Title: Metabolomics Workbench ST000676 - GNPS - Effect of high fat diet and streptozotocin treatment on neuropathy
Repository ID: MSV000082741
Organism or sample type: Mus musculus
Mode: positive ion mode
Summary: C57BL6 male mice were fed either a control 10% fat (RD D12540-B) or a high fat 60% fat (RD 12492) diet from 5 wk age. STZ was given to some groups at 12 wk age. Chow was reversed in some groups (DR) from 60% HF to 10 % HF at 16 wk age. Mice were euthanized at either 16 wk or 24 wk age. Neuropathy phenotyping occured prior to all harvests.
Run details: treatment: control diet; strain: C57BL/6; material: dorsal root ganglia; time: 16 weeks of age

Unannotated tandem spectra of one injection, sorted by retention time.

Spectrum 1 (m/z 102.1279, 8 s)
strong (>30%): 102.125 60.045
medium (5-30%): 60.082
weak (<5%): 58.067

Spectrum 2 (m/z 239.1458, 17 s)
strong (>30%): 163.070 197.088 105.031
medium (5-30%): 127.048 170.076 155.040 84.080 221.159 154.086 59.051 152.068 196.108 77.038 123.078 127.084 197.120 110.019 222.152 157.012 133.079 155.082 180.975 197.138 59.062 180.062
weak (<5%): 80.946 221.121 88.110 128.034 89.061 169.092 117.093 152.910 98.970 194.912 222.130

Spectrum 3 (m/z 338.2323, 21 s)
strong (>30%): 179.035 177.038
medium (5-30%): 285.039 71.037 88.062 59.062 232.037 230.040 283.042
weak (<5%): 194.064 105.088 196.062 73.034 90.059 141.062 124.036 60.064 60.082

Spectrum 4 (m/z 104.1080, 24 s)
strong (>30%): 104.105 60.082 58.067
weak (<5%): 59.074

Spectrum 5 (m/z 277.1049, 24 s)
strong (>30%): 277.104 112.896
weak (<5%): 136.941

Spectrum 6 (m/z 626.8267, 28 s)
strong (>30%): 332.897 234.918 528.839 626.833 528.862 430.879
medium (5-30%): 136.937 425.132 364.112 251.032 176.873 529.210 430.849 334.325 566.683 528.728
weak (<5%): 114.897 566.849 528.749 528.931 335.282 292.880 280.948 112.888 236.915 166.950 522.696

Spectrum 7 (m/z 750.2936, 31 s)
strong (>30%): 364.120
medium (5-30%): 425.136 750.288

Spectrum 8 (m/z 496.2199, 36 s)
strong (>30%): 414.216
medium (5-30%): 398.241 496.220

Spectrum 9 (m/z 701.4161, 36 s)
strong (>30%): 376.259 701.416
medium (5-30%): 326.163

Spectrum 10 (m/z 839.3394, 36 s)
strong (>30%): 453.168
medium (5-30%): 464.369 425.136 463.364 839.339

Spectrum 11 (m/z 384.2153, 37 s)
strong (>30%): 384.219
medium (5-30%): 59.063 367.237
weak (<5%): 367.207 367.373 366.317 343.128 88.113 147.122 288.925 260.896 95.083 367.147 283.262

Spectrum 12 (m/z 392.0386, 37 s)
strong (>30%): 376.261 375.238
medium (5-30%): 374.241 149.023 302.188 293.197 375.278 375.258 279.166 150.025 350.995 309.162
weak (<5%): 169.113 123.115 280.166 177.126

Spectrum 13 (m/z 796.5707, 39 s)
strong (>30%): 421.318 376.259
medium (5-30%): 796.571
weak (<5%): 409.160

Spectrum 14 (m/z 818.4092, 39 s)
strong (>30%): 415.210 432.240 818.410 387.183
medium (5-30%): 404.212 119.086 281.134
weak (<5%): 414.210 295.122 135.083

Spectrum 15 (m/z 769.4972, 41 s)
strong (>30%): 376.260 377.264 394.291 393.287
medium (5-30%): 752.517

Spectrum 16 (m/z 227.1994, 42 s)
strong (>30%): 227.197 135.117 191.183
medium (5-30%): 151.143 109.105 69.072 123.134 167.071 95.084 123.114 186.183 149.134 151.152 55.056 167.109 209.153 209.187 184.061 67.056 212.066
weak (<5%): 107.090 97.061 91.053 121.026 121.098 85.065

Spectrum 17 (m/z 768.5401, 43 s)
strong (>30%): 376.260 393.286
medium (5-30%): 768.539 751.511

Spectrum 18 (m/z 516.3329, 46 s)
strong (>30%): 516.331 102.129
weak (<5%): 101.069 88.113 101.107 434.203 481.315 140.142 230.240 230.249 238.119 201.114 59.067 149.026 160.904 102.096 186.187 417.217 417.240 415.213 318.114 127.077 279.160 238.256 100.117

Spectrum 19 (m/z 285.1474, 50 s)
strong (>30%): 285.149 163.075
medium (5-30%): 107.051 135.044 135.082 121.029 149.059 165.073
weak (<5%): 88.113 183.080 239.143 239.104 211.108 227.095 211.073 215.153 135.122 253.177 249.222 169.106 133.100 205.197 201.126 181.013 267.190 181.064 268.206 267.236 267.160 83.084 231.211 225.133 59.063 267.131 55.059 155.085

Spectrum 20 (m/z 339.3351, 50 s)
strong (>30%): 339.337
medium (5-30%): 140.143
weak (<5%): 58.068 304.236 321.242 256.962 279.196 161.096 303.246 158.998 172.113 321.283 280.178 321.146 321.215 149.093 175.107 289.210 59.063 163.111 149.058 107.051 237.094 322.267 121.059 137.097 189.135 281.212 55.058

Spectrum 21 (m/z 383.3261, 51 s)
strong (>30%): 301.141
medium (5-30%): 59.065 325.172 323.222 257.004 247.244
weak (<5%): 140.143 365.327 365.211 149.060 81.068 300.281 161.094 159.121 240.133 104.992 121.102 366.235 142.077 139.114 95.086 124.119 88.115

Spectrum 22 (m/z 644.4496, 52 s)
strong (>30%): 230.248
medium (5-30%): 366.140 365.133 487.906 459.288
weak (<5%): 599.548 587.301 365.168 284.020

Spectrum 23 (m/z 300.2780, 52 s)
strong (>30%): 300.278
medium (5-30%): 140.144 58.068 235.166 209.151 263.734
weak (<5%): 275.198 261.184 265.216 171.126 123.119 259.168 283.185 283.226 139.073 165.089 84.081 291.769 153.089 193.119 179.105 57.073 81.071 219.140 127.074 134.071

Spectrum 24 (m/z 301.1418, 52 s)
strong (>30%): 301.140 58.068
medium (5-30%): 140.143 209.151 141.147 235.166 264.236 236.168
weak (<5%): 59.070 210.152 275.198 240.234 276.199 261.178 263.734 262.187 208.171 139.072 259.171 292.267 180.982 264.740 123.116 57.072 127.073 165.088 171.127

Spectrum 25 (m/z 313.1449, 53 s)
strong (>30%): 149.023 313.147 91.055 205.085
medium (5-30%): 149.058 121.027 239.069
weak (<5%): 295.221 278.221 249.199 226.219 296.230 277.211 59.062 137.096 253.213 214.218 213.124 88.112 296.211 295.241 161.096 281.218 211.141

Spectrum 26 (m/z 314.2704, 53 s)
strong (>30%): 297.242 279.232
medium (5-30%): 314.274 261.224 296.293 149.023 109.101 149.137 203.181 91.055 206.083 139.116 135.115 150.031 256.175 201.161 177.165
weak (<5%): 243.207 137.097 121.108 133.101 137.131 151.115 151.148 92.056 251.232 95.085 88.111 233.213 209.158 297.152 205.080 297.211 81.069 256.160 159.122

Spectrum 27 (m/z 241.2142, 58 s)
strong (>30%): 98.976 140.001
medium (5-30%): 158.993 159.033 180.977 200.063 241.214 200.016 181.031 127.089
weak (<5%): 71.950 180.897 223.203 109.101 107.089 141.055 200.034 200.053 99.007 99.082 163.151 69.077

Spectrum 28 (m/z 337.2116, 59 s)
strong (>30%): 337.214 59.063
medium (5-30%): 319.263
weak (<5%): 277.174 250.227 279.099 215.104 159.079 149.059 109.101 187.109 281.197 121.105 201.042 320.241 295.217 291.141 135.079

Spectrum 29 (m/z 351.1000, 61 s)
strong (>30%): 351.101
weak (<5%): 229.120 334.258 195.164 319.228 149.060 333.237 121.025 201.126 222.156 219.210 211.112 333.216 291.183 107.055 149.100 278.194

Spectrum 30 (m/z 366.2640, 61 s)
strong (>30%): 88.113 366.264
weak (<5%): 331.265 279.091 348.290

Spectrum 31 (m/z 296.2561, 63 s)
strong (>30%): 149.024
medium (5-30%): 296.257 279.160 205.085
weak (<5%): 121.029

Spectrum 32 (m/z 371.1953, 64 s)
strong (>30%): 371.197 59.063 268.263
medium (5-30%): 234.178 275.276 289.153 191.166 178.158 274.270
weak (<5%): 330.286 161.122 270.217 295.286 129.055 199.156 354.341 335.294 272.227 88.113 241.181 234.198 176.134 149.071 312.204 71.084 123.117 275.262

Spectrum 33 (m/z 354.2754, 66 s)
strong (>30%): 88.113 354.279
medium (5-30%): 337.276 319.267 337.191
weak (<5%): 337.233 59.063 336.331 336.283 271.943 319.295 103.076 319.233 123.121 283.225

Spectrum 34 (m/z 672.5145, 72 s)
strong (>30%): 274.274 655.318
medium (5-30%): 672.510 543.186 599.259
weak (<5%): 599.244 590.323

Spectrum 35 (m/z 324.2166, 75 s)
strong (>30%): 324.212 149.024 279.161
medium (5-30%): 205.086 289.209 233.150 271.204
weak (<5%): 266.120 174.100 307.241 223.110 205.096 57.074 173.097 307.267 306.275 289.164 279.092 109.102 135.079 131.068 201.135 197.136 163.110 147.121 307.223 127.113 195.111 155.080 81.073 307.277 67.059

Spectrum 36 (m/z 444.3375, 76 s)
strong (>30%): 427.302 315.179 347.314
medium (5-30%): 399.245 427.375 165.092 427.389 427.220 133.087 209.115
weak (<5%): 185.116 177.106 364.370 88.115 324.259 59.064 89.061 85.034 74.098 151.105 145.049 121.072

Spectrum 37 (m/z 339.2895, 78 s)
strong (>30%): 149.059 121.029 267.140 321.189 321.277
medium (5-30%): 189.127 161.094 149.095 121.065 241.176 135.082 59.063 256.964 211.119 183.084 293.148 165.070 321.261 310.164 249.097 239.110 219.012 211.077 210.119 303.273 158.996 149.146 107.048 278.141 321.296 184.099 217.130 109.102 163.113 227.154 321.220

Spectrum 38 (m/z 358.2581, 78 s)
strong (>30%): 341.094 309.205 285.241 358.263 281.214
medium (5-30%): 253.141 256.967 193.121 341.304 221.117 309.241 341.253 179.108 323.291 165.054 133.102 88.115
weak (<5%): 277.173 115.041 153.057 341.225 151.056 284.224 284.239 229.032 265.062 305.271 249.197 109.099 323.240 175.108 123.116 239.122 59.064 284.255 341.331

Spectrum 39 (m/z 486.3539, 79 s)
strong (>30%): 486.354
medium (5-30%): 427.224 88.113 468.333 384.067 468.380 221.097
weak (<5%): 59.068

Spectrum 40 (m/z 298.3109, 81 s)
strong (>30%): 298.310 280.263
medium (5-30%): 281.248 151.028 262.249
weak (<5%): 150.025 149.024 250.256 263.238 123.118 196.916 281.177 109.102 256.964 81.069 137.090 281.157 280.306 135.120 280.206 189.169 95.087 211.162 121.102
